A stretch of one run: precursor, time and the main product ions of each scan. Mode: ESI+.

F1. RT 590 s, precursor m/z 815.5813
BEGIN PEAKS
389.2583 : 0.8
447.3011 : 0.8
505.3463 : 0.7
563.3884 : 0.6
679.4774 : 0.6
737.5172 : 0.5
815.5803 : 100.0
END PEAKS

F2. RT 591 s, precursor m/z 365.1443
BEGIN PEAKS
90.9786 : 27.5
105.0361 : 3.6
158.9676 : 14.4
226.9561 : 7.2
243.1051 : 6.4
300.8889 : 3.2
365.1444 : 100.0
END PEAKS

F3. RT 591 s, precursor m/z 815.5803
BEGIN PEAKS
389.2599 : 0.5
447.3007 : 0.7
505.3449 : 0.5
563.3887 : 0.8
679.4803 : 0.6
815.5806 : 100.0
END PEAKS

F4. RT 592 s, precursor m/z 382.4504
BEGIN PEAKS
90.9791 : 2.0
382.4503 : 100.0
END PEAKS

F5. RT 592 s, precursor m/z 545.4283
BEGIN PEAKS
261.1516 : 100.0
262.1557 : 14.7
545.4313 : 74.2
END PEAKS

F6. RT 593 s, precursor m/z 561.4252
BEGIN PEAKS
158.9662 : 1.3
240.9251 : 0.7
249.1161 : 0.8
275.1287 : 1.2
275.1678 : 0.7
302.1825 : 0.7
546.4579 : 0.8
558.4022 : 0.9
558.4404 : 1.7
559.4052 : 5.3
559.4478 : 4.2
559.5292 : 3.1
559.9030 : 1.1
561.4247 : 100.0
END PEAKS

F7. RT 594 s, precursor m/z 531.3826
BEGIN PEAKS
90.9780 : 18.3
151.0401 : 15.1
158.9677 : 14.7
223.1331 : 28.3
226.9561 : 25.6
233.1196 : 11.9
236.2417 : 13.6
375.2894 : 14.9
387.3963 : 14.0
528.4727 : 38.8
529.3964 : 100.0
529.4846 : 21.8
END PEAKS

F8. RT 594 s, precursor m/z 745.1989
BEGIN PEAKS
380.2553 : 1.8
438.2923 : 1.2
438.8027 : 1.3
447.3030 : 1.1
467.3162 : 2.1
468.3243 : 1.2
496.3380 : 1.0
525.3624 : 1.3
554.3855 : 1.4
679.4810 : 1.9
725.4484 : 1.7
725.5148 : 15.2
725.7663 : 1.3
725.8492 : 15.3
726.1016 : 1.1
726.1855 : 10.7
726.5184 : 4.3
726.8496 : 2.0
737.5125 : 1.5
741.5269 : 2.1
741.5956 : 11.3
742.4681 : 1.3
742.5114 : 2.0
742.5495 : 2.2
742.6063 : 10.1
743.4700 : 1.7
743.5603 : 4.0
745.1987 : 100.0
END PEAKS

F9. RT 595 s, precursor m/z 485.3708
BEGIN PEAKS
100.1144 : 6.7
158.9679 : 5.7
201.0925 : 78.1
202.0980 : 11.4
284.3037 : 6.5
466.4736 : 6.8
470.4133 : 3.9
483.4414 : 42.7
485.3724 : 100.0
END PEAKS

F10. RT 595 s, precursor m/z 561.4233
BEGIN PEAKS
90.9794 : 0.9
158.9676 : 1.2
226.9594 : 0.9
240.9263 : 1.0
249.1122 : 1.4
275.1332 : 2.8
277.1450 : 1.3
495.3496 : 0.9
547.4766 : 1.0
558.4346 : 1.6
559.3561 : 1.0
559.4120 : 5.9
559.5275 : 2.6
561.4240 : 100.0
END PEAKS

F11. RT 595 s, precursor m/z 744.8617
BEGIN PEAKS
157.1065 : 1.1
164.9246 : 1.4
226.9600 : 1.5
262.2578 : 3.9
380.2559 : 1.5
409.2740 : 1.9
438.2976 : 2.3
438.7980 : 1.1
467.3219 : 3.6
467.8227 : 1.2
496.3379 : 2.0
505.3407 : 1.8
525.3614 : 2.2
544.5280 : 1.4
606.5493 : 1.0
621.4387 : 1.3
679.4593 : 1.0
697.4916 : 1.8
725.5126 : 11.5
725.8475 : 13.1
726.1812 : 7.7
726.5229 : 3.0
741.5954 : 19.7
741.8492 : 1.0
742.5064 : 3.6
742.5986 : 11.8
742.9824 : 1.1
744.8619 : 100.0
END PEAKS

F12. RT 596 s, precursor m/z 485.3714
BEGIN PEAKS
100.1152 : 8.7
158.9682 : 10.9
201.0921 : 74.3
202.0954 : 13.2
266.2906 : 5.0
284.3008 : 5.5
466.4662 : 14.9
467.4858 : 5.0
482.2743 : 6.2
482.4304 : 6.8
483.4433 : 71.2
485.3709 : 100.0
END PEAKS

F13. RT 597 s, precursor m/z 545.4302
BEGIN PEAKS
233.1194 : 4.6
261.1516 : 100.0
262.1541 : 14.8
263.1671 : 4.8
270.2859 : 4.2
337.1117 : 12.7
389.3112 : 10.8
390.3154 : 4.4
485.3689 : 7.3
524.4991 : 5.9
542.4600 : 4.3
543.4104 : 12.2
545.4280 : 88.1
END PEAKS

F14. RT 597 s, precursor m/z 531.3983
BEGIN PEAKS
90.9796 : 3.9
126.0984 : 2.4
223.1345 : 4.0
226.9560 : 4.9
233.1213 : 18.8
234.1221 : 3.7
235.1362 : 2.7
236.2400 : 4.0
249.1524 : 4.1
528.4678 : 8.6
529.3948 : 21.5
529.4741 : 3.5
531.4007 : 100.0
END PEAKS

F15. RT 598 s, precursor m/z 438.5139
BEGIN PEAKS
186.2256 : 1.7
435.3893 : 1.6
436.4036 : 39.0
438.5136 : 100.0
END PEAKS

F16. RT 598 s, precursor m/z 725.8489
BEGIN PEAKS
117.0928 : 1.1
313.2060 : 0.6
371.2541 : 0.6
389.2566 : 0.9
409.2756 : 1.0
438.2954 : 1.0
447.3038 : 0.6
467.3218 : 1.2
467.8217 : 0.7
496.3385 : 1.0
505.3575 : 0.6
554.3896 : 0.8
583.4051 : 0.6
612.4251 : 0.8
621.4297 : 0.7
679.4691 : 0.6
680.4727 : 0.7
722.5696 : 9.5
723.5731 : 7.0
724.2604 : 1.5
725.8497 : 100.0
END PEAKS

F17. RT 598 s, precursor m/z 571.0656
BEGIN PEAKS
142.9447 : 1.7
143.1123 : 1.4
158.9669 : 3.1
164.9239 : 9.1
226.9553 : 1.3
261.1142 : 1.4
261.1469 : 1.3
315.1642 : 8.0
316.1711 : 1.8
337.1093 : 1.5
343.2269 : 4.4
505.3413 : 1.8
564.3979 : 1.2
568.4631 : 1.3
568.5016 : 1.9
569.3290 : 3.4
569.4125 : 1.4
569.4744 : 2.8
571.0666 : 100.0
END PEAKS

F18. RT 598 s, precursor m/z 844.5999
BEGIN PEAKS
117.0961 : 0.5
175.1361 : 0.6
389.2614 : 0.7
447.3001 : 0.6
563.3875 : 1.5
621.4349 : 0.8
679.4764 : 0.6
737.5172 : 0.7
816.0732 : 0.5
844.6019 : 100.0
END PEAKS

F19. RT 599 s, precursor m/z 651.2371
BEGIN PEAKS
164.9234 : 8.9
337.1118 : 100.0
338.1156 : 22.2
648.5082 : 4.2
649.4915 : 14.0
END PEAKS

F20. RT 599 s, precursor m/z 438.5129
BEGIN PEAKS
436.4031 : 34.4
438.5130 : 100.0
END PEAKS

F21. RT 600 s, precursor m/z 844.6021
BEGIN PEAKS
117.0921 : 0.6
389.2605 : 0.8
447.2997 : 0.6
505.3439 : 0.6
563.3888 : 0.7
679.4734 : 0.6
844.6012 : 100.0
END PEAKS

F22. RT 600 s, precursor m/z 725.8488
BEGIN PEAKS
87.0481 : 0.7
117.0916 : 0.7
157.1097 : 0.8
186.1315 : 0.8
262.2607 : 0.8
313.2111 : 0.7
351.2403 : 0.9
409.2696 : 1.1
414.3073 : 1.2
438.2981 : 1.3
447.3033 : 1.4
467.3174 : 1.1
467.8242 : 1.3
496.3485 : 0.8
505.3498 : 2.0
525.3557 : 1.0
554.8823 : 1.2
583.9071 : 0.8
621.4375 : 1.0
722.0070 : 1.1
722.5709 : 6.7
722.9991 : 0.7
723.5748 : 6.7
723.9661 : 0.7
724.0102 : 1.1
724.1086 : 1.0
724.2564 : 2.2
725.8500 : 100.0
END PEAKS

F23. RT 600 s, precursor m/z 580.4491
BEGIN PEAKS
142.9416 : 17.3
163.0403 : 1.9
164.9245 : 43.1
165.0586 : 3.9
167.0735 : 3.7
194.0854 : 20.0
195.0706 : 4.3
195.0900 : 5.5
284.3002 : 2.4
295.2297 : 2.6
386.3868 : 14.2
387.3899 : 5.5
550.4467 : 1.8
562.4370 : 10.7
563.4359 : 6.9
564.4407 : 2.1
564.5506 : 3.3
577.4565 : 12.3
577.4924 : 11.5
578.4921 : 8.7
580.4495 : 100.0
END PEAKS

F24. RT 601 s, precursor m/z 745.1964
BEGIN PEAKS
250.2548 : 0.8
262.2593 : 10.3
263.2628 : 1.9
280.2685 : 1.1
409.2767 : 1.2
438.2994 : 1.6
447.3000 : 1.3
467.3178 : 1.3
467.8205 : 1.0
496.3392 : 1.5
525.3606 : 1.1
525.8608 : 1.1
544.5197 : 2.3
545.5244 : 1.1
554.3856 : 1.2
562.5327 : 1.4
563.3939 : 1.0
563.5350 : 0.9
679.4658 : 0.9
725.5129 : 4.4
725.8483 : 3.3
726.1925 : 2.0
737.5272 : 0.9
741.5906 : 5.4
742.5410 : 1.1
742.5974 : 3.5
743.5540 : 1.9
745.1969 : 100.0
END PEAKS

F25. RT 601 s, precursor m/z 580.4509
BEGIN PEAKS
137.0635 : 1.9
142.9417 : 10.5
149.0616 : 2.4
163.0444 : 2.1
164.9239 : 36.4
165.0549 : 1.9
166.9212 : 1.6
167.0714 : 2.3
176.0767 : 1.9
177.0565 : 2.0
178.0893 : 2.6
182.9357 : 1.7
194.0850 : 24.7
195.0762 : 2.7
195.0932 : 4.7
284.3044 : 2.1
295.2306 : 1.8
386.3862 : 13.0
387.3925 : 2.9
550.4406 : 2.3
562.4390 : 9.5
563.4359 : 3.9
564.5529 : 2.2
577.4866 : 11.7
578.3712 : 2.0
578.4948 : 8.2
580.4484 : 100.0
END PEAKS

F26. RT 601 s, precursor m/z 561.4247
BEGIN PEAKS
117.0955 : 4.5
175.1371 : 3.5
218.9288 : 4.1
226.9589 : 6.3
261.1466 : 3.3
262.2564 : 3.6
265.1489 : 3.5
275.1296 : 4.6
275.1688 : 4.6
277.1443 : 5.0
313.2039 : 4.6
331.2157 : 3.2
342.2320 : 4.0
380.2566 : 6.4
380.7563 : 4.0
389.2606 : 11.8
409.2761 : 6.6
429.3451 : 4.2
438.2940 : 4.4
447.2993 : 5.2
467.3174 : 3.7
495.3393 : 3.6
505.3567 : 3.4
558.4560 : 8.5
559.4081 : 22.6
559.4400 : 19.1
559.5295 : 7.7
561.4229 : 100.0
END PEAKS

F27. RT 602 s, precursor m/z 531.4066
BEGIN PEAKS
90.9794 : 2.6
219.1041 : 18.2
220.1078 : 2.6
226.9553 : 3.3
233.1190 : 4.6
235.1339 : 2.7
247.1384 : 2.8
249.1535 : 2.7
412.4072 : 2.3
469.3772 : 3.0
528.4557 : 3.1
529.3288 : 2.1
529.3951 : 22.5
531.4012 : 100.0
END PEAKS

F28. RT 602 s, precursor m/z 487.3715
BEGIN PEAKS
90.9805 : 3.1
203.1111 : 2.5
484.4387 : 5.0
485.3484 : 6.0
487.3705 : 100.0
END PEAKS

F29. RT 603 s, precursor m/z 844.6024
BEGIN PEAKS
389.2598 : 0.6
447.3044 : 0.7
505.3482 : 0.8
563.3868 : 0.6
621.4291 : 0.8
679.4766 : 0.6
737.5181 : 0.5
844.6013 : 100.0
END PEAKS

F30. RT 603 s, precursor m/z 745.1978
BEGIN PEAKS
117.0939 : 0.7
186.1276 : 0.8
262.2585 : 4.2
263.2636 : 0.7
280.2682 : 0.7
380.2561 : 0.9
389.2596 : 0.9
409.2784 : 0.9
438.2977 : 1.2
447.3003 : 1.0
467.3181 : 1.1
496.3436 : 1.2
525.3635 : 1.1
525.8604 : 0.9
544.5164 : 0.7
554.3766 : 0.7
563.3820 : 0.8
679.4777 : 0.7
725.5183 : 1.7
725.8500 : 2.1
726.1832 : 1.6
726.5223 : 0.7
737.5229 : 1.0
741.5812 : 1.1
742.5394 : 0.9
742.6049 : 1.2
743.5370 : 1.6
745.1959 : 100.0
END PEAKS

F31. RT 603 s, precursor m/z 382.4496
BEGIN PEAKS
381.1439 : 4.3
381.2250 : 3.2
382.4489 : 100.0
END PEAKS

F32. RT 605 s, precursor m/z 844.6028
BEGIN PEAKS
389.2585 : 0.6
447.3040 : 0.7
505.3424 : 0.9
563.3885 : 0.6
621.4334 : 0.7
679.4757 : 0.7
844.6019 : 100.0
END PEAKS

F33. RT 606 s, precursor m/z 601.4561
BEGIN PEAKS
317.1791 : 100.0
318.1822 : 18.1
411.3714 : 6.2
601.4564 : 27.5
END PEAKS

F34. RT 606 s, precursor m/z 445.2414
BEGIN PEAKS
389.1819 : 5.1
442.4530 : 7.9
443.3440 : 100.0
443.4516 : 5.9
445.2408 : 10.7
END PEAKS

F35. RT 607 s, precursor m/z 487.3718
BEGIN PEAKS
90.9788 : 7.7
240.9175 : 2.6
484.4481 : 5.4
485.3524 : 6.9
487.3707 : 100.0
END PEAKS

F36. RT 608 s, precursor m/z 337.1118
BEGIN PEAKS
335.1913 : 15.2
337.1120 : 100.0
END PEAKS

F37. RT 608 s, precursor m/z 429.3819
BEGIN PEAKS
90.9786 : 12.2
149.0985 : 11.3
158.9694 : 14.7
163.1162 : 14.8
165.0944 : 100.0
166.0980 : 9.3
175.1172 : 5.7
177.0959 : 14.6
187.1165 : 4.0
191.1112 : 10.5
192.1133 : 4.8
201.1326 : 5.4
205.1270 : 20.8
219.1425 : 12.1
226.9557 : 5.2
233.1593 : 5.1
303.2371 : 4.8
429.3825 : 23.5
END PEAKS

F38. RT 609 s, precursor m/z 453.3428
BEGIN PEAKS
187.0400 : 100.0
188.0435 : 11.0
205.0516 : 4.2
450.4167 : 9.6
451.4182 : 9.5
453.3439 : 13.9
END PEAKS

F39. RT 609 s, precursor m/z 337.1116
BEGIN PEAKS
335.1884 : 10.2
335.2264 : 2.9
337.1110 : 100.0
END PEAKS

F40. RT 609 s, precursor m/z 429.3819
BEGIN PEAKS
90.9791 : 4.8
135.0842 : 4.0
137.0999 : 5.9
149.0994 : 12.8
158.9670 : 5.7
163.1145 : 16.3
165.0944 : 100.0
166.0972 : 8.7
175.1146 : 4.5
177.0942 : 17.2
191.1101 : 15.1
201.1309 : 4.8
205.1260 : 17.2
219.1415 : 7.7
233.1581 : 7.0
247.1732 : 4.0
429.3798 : 13.9
END PEAKS

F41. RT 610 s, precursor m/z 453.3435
BEGIN PEAKS
187.0401 : 100.0
188.0453 : 11.2
205.0487 : 4.2
450.4186 : 12.8
451.4196 : 9.6
453.3414 : 14.7
END PEAKS

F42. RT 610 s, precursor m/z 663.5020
BEGIN PEAKS
128.0366 : 1.5
226.9559 : 1.0
265.9694 : 0.8
334.2424 : 1.7
377.2394 : 1.9
403.2666 : 2.1
421.2775 : 12.6
422.2849 : 3.4
457.3376 : 0.8
530.4638 : 1.1
558.4623 : 1.7
576.4725 : 9.7
577.4730 : 3.6
601.5060 : 1.4
602.5073 : 1.0
645.4838 : 2.1
646.4998 : 1.6
660.4930 : 5.3
660.9906 : 1.0
661.3365 : 0.8
661.4182 : 3.2
661.4843 : 15.4
661.9201 : 1.9
663.5041 : 100.0
END PEAKS

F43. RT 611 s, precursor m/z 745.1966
BEGIN PEAKS
175.1362 : 0.6
313.2061 : 0.5
380.2534 : 0.5
389.2614 : 0.7
409.2793 : 1.2
409.7761 : 0.6
438.2981 : 1.4
438.8037 : 0.8
447.3028 : 0.8
467.3215 : 1.4
467.8172 : 0.7
496.3411 : 1.1
496.8400 : 0.8
525.3649 : 0.9
525.8615 : 0.5
583.4070 : 0.6
679.4732 : 0.8
699.5062 : 0.5
737.5179 : 1.0
743.5728 : 1.1
745.1967 : 100.0
END PEAKS

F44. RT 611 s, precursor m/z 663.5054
BEGIN PEAKS
128.0350 : 2.1
158.9698 : 1.0
164.9260 : 2.0
226.9587 : 2.0
334.2445 : 1.2
377.2390 : 1.7
421.2754 : 11.4
422.2794 : 3.4
460.3021 : 1.3
529.3856 : 1.2
558.4618 : 1.2
576.4744 : 12.3
577.4783 : 3.9
601.5106 : 1.2
645.4990 : 2.1
646.4870 : 1.2
659.4684 : 1.0
659.5070 : 1.4
660.4339 : 1.9
660.4863 : 5.9
661.4781 : 22.9
661.6028 : 1.2
661.9158 : 1.8
661.9614 : 1.2
663.5032 : 100.0
END PEAKS

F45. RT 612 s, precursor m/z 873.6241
BEGIN PEAKS
117.0935 : 0.6
157.1106 : 0.7
175.1332 : 0.7
186.1279 : 0.9
447.3001 : 0.8
563.3829 : 0.8
621.4269 : 0.9
622.4373 : 0.7
679.4789 : 0.7
737.5117 : 0.7
738.5164 : 1.7
739.5251 : 0.7
795.5552 : 0.5
844.6125 : 0.7
871.5984 : 0.6
871.6484 : 0.8
873.6228 : 100.0
END PEAKS

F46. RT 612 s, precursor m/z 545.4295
BEGIN PEAKS
233.1195 : 100.0
234.1212 : 11.1
251.1285 : 5.3
261.1522 : 10.6
263.1676 : 13.1
291.1967 : 4.6
337.1122 : 7.3
386.3831 : 19.4
387.3884 : 4.7
543.4182 : 7.7
545.4310 : 40.7
END PEAKS

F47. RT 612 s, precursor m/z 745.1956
BEGIN PEAKS
117.0929 : 0.6
380.2500 : 0.7
389.2577 : 0.7
409.2758 : 0.8
438.2976 : 1.5
438.8004 : 0.6
447.3007 : 1.2
467.3176 : 1.4
467.8192 : 0.9
496.3435 : 1.5
496.8427 : 0.8
525.3616 : 1.0
525.8668 : 0.7
554.3864 : 0.9
554.8864 : 0.6
583.4044 : 0.6
621.4306 : 0.7
679.4800 : 0.8
737.5256 : 0.6
743.5573 : 0.9
745.1967 : 100.0
END PEAKS

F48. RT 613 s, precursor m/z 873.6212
BEGIN PEAKS
186.1282 : 0.5
389.2594 : 0.9
447.3022 : 0.7
505.3448 : 0.7
563.3836 : 0.7
621.4318 : 0.6
679.4802 : 0.8
737.5151 : 0.6
795.5569 : 0.5
873.6234 : 100.0
END PEAKS

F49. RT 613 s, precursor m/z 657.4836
BEGIN PEAKS
164.9233 : 1.6
339.1184 : 1.4
377.2377 : 1.4
401.2390 : 13.0
402.2448 : 5.1
403.2606 : 1.4
590.5289 : 2.0
591.5396 : 1.3
653.7917 : 2.1
654.3761 : 1.9
654.4207 : 2.6
654.4799 : 4.5
654.5500 : 4.2
654.9633 : 1.7
655.3621 : 2.2
655.5146 : 11.9
655.9528 : 2.7
657.4833 : 100.0
END PEAKS

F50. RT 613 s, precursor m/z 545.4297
BEGIN PEAKS
233.1196 : 100.0
234.1223 : 15.0
235.1353 : 10.0
251.1305 : 4.3
261.1501 : 4.9
337.1128 : 5.0
386.3848 : 8.5
543.4094 : 5.9
545.4288 : 49.1
END PEAKS

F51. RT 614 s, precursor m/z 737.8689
BEGIN PEAKS
175.1371 : 11.5
186.1272 : 6.6
226.9538 : 5.5
313.2069 : 5.9
351.2350 : 7.9
380.2532 : 16.7
380.7553 : 7.5
389.2585 : 8.6
409.2751 : 26.6
409.7795 : 10.9
438.2987 : 28.5
438.8001 : 13.2
447.3010 : 16.3
467.3163 : 21.9
467.8232 : 12.0
496.3405 : 24.7
496.8436 : 7.8
505.3451 : 6.2
525.3605 : 16.4
525.8659 : 13.0
554.3854 : 10.4
554.8847 : 6.5
583.4039 : 10.3
612.4232 : 6.0
621.4298 : 7.3
679.4744 : 7.2
734.5484 : 100.0
735.5505 : 84.2
END PEAKS

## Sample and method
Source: Homo sapiens
Instrument: impact
This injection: material: Urine; method: C18 RP-UHPLC, positive mode, Bruker Maxis Impact
Data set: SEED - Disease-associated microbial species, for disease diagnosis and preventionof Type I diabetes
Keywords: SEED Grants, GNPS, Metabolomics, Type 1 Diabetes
